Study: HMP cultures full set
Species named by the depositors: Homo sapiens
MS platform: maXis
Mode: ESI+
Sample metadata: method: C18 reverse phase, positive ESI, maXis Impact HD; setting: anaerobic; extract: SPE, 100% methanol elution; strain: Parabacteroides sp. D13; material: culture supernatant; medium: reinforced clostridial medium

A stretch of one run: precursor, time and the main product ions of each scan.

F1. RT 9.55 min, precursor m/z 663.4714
147.1196	5
153.0655	6
251.0512	25
307.1143	8
327.0866	47
328.0859	5
383.1479	59
384.1493	13
439.2122	100
440.2138	30
495.2777	71
496.2797	25
497.2867	5
551.3397	41
552.3398	8
607.4012	79
608.4062	40
663.4658	87

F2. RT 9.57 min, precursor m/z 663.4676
147.1199	9
233.0554	4
251.0531	23
252.0553	6
278.0139	4
327.0836	27
363.1771	9
383.1497	53
384.1532	12
439.2144	70
440.2104	12
495.2765	69
496.2744	18
551.3447	37
552.3508	12
607.4018	100
608.4041	27
663.4652	61

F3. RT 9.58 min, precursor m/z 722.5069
327.0837	18
328.0890	7
383.1462	19
439.2098	26
440.2221	7
495.2746	35
496.2815	7
551.3445	14
607.4055	21
608.4108	6
609.4072	4
663.4678	49
664.4719	29
665.4846	7
685.4496	100
686.4504	36
687.4390	8
719.4785	4

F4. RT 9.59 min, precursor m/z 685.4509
101.0747	2
123.0468	1
147.1254	1
305.1461	1
310.3197	2
334.9545	1
370.7859	1
436.2445	2
453.2507	1
578.3195	1
609.3392	1
642.4883	1
665.4871	1
669.4224	1
675.4573	1
682.6480	1
683.3707	2
685.4510	100

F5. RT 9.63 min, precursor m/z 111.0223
79.0003	44
83.9964	7
88.0051	100
88.0909	5
89.0033	20
92.0589	9
92.9995	6
93.0582	8
97.0116	21
97.9992	15
100.0136	8
101.0223	13
106.0148	6
109.0772	5
111.0220	6

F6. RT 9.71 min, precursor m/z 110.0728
79.0005	14
88.0053	23
93.0030	16
97.0121	30
97.9995	17
100.0125	12
106.0190	10
110.0731	100

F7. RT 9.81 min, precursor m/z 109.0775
83.9957	10
88.0086	7
98.9513	7
109.0782	100

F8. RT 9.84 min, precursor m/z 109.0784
91.9885	7
109.0775	100

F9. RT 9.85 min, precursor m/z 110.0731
82.0672	7
88.0045	23
93.0029	5
97.0104	23
98.0127	12
100.0859	7
110.0740	100

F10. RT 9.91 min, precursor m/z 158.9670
86.0686	14
90.9782	100
113.0715	16
117.9566	15
143.0536	12
145.9749	14
148.9603	21
158.9674	6

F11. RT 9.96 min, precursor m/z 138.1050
80.0504	5
97.0766	11
98.0716	8
99.0946	7
107.0490	7
116.9703	3
121.0755	10
138.1038	100

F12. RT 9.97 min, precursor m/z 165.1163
83.0618	21
84.0528	4
97.0798	3
107.0613	9
108.0387	5
108.0599	3
123.0753	7
123.0962	8
124.0898	35
125.0831	19
125.1083	3
126.1156	4
146.1007	4
147.0942	11
148.0882	11
149.0860	3
150.9596	4
165.1160	100
